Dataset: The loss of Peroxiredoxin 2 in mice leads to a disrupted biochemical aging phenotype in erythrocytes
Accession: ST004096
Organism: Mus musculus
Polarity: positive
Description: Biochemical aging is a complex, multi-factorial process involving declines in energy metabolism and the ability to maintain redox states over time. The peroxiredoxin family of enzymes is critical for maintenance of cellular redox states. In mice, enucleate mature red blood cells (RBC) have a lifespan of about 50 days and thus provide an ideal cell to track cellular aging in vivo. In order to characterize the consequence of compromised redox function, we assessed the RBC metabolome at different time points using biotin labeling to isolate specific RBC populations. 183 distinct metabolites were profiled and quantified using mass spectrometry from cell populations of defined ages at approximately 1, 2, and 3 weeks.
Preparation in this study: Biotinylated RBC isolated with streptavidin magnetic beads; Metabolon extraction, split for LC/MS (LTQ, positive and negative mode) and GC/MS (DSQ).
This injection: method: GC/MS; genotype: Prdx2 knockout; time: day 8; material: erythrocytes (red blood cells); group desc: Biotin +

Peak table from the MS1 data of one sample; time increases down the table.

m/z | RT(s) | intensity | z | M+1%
193.0 | 717 | 5.9e4 | - | -
56.2 | 717 | 8.2e4 | - | -
57.1 | 717 | 7.3e4 | - | -
93.1 | 717 | 7.3e4 | - | -
69.1 | 717 | 6.2e4 | - | -
72.6 | 718 | 1.9e5 | - | -
221.2 | 719 | 5.9e4 | - | -
206.4 | 720 | 1.3e5 | - | -
282.1 | 720 | 6.3e4 | - | -
221.1 | 720 | 7.4e4 | - | -
342.2 | 721 | 1.9e5 | - | -
243.1 | 721 | 1.4e5 | - | -
128.9 | 721 | 1.1e5 | 1 | 12
316.2 | 721 | 8.5e4 | - | -
132.7 | 721 | 8.3e4 | - | -
71.2 | 721 | 7.3e4 | - | -
217.3 | 721 | 6.8e4 | - | -
244.0 | 721 | 6.2e4 | - | -
211.1 | 721 | 2.6e5 | 1 | 15
191.1 | 721 | 1.5e5 | - | -
315.1 | 721 | 1.3e5 | - | -
228.1 | 721 | 9.0e4 | - | -
343.2 | 721 | 9.0e4 | - | -
242.2 | 721 | 8.6e4 | - | -
369.2 | 721 | 7.5e4 | - | -
204.0 | 721 | 6.6e4 | - | -
148.2 | 721 | 1.3e5 | - | -
281.2 | 721 | 9.4e4 | - | -
67.0 | 722 | 1.4e5 | - | -
79.2 | 722 | 7.8e4 | - | -
337.3 | 722 | 6.4e4 | - | -
67.8 | 722 | 5.8e4 | - | -
81.0 | 723 | 1.2e5 | - | -
92.5 | 723 | 6.4e4 | - | -
96.2 | 723 | 1.5e5 | - | -
72.1 | 723 | 1.2e5 | - | -
84.2 | 723 | 9.2e4 | - | -
56.1 | 723 | 6.4e4 | - | -
339.3 | 724 | 2.3e5 | 1 | 34
145.1 | 724 | 2.1e5 | - | -
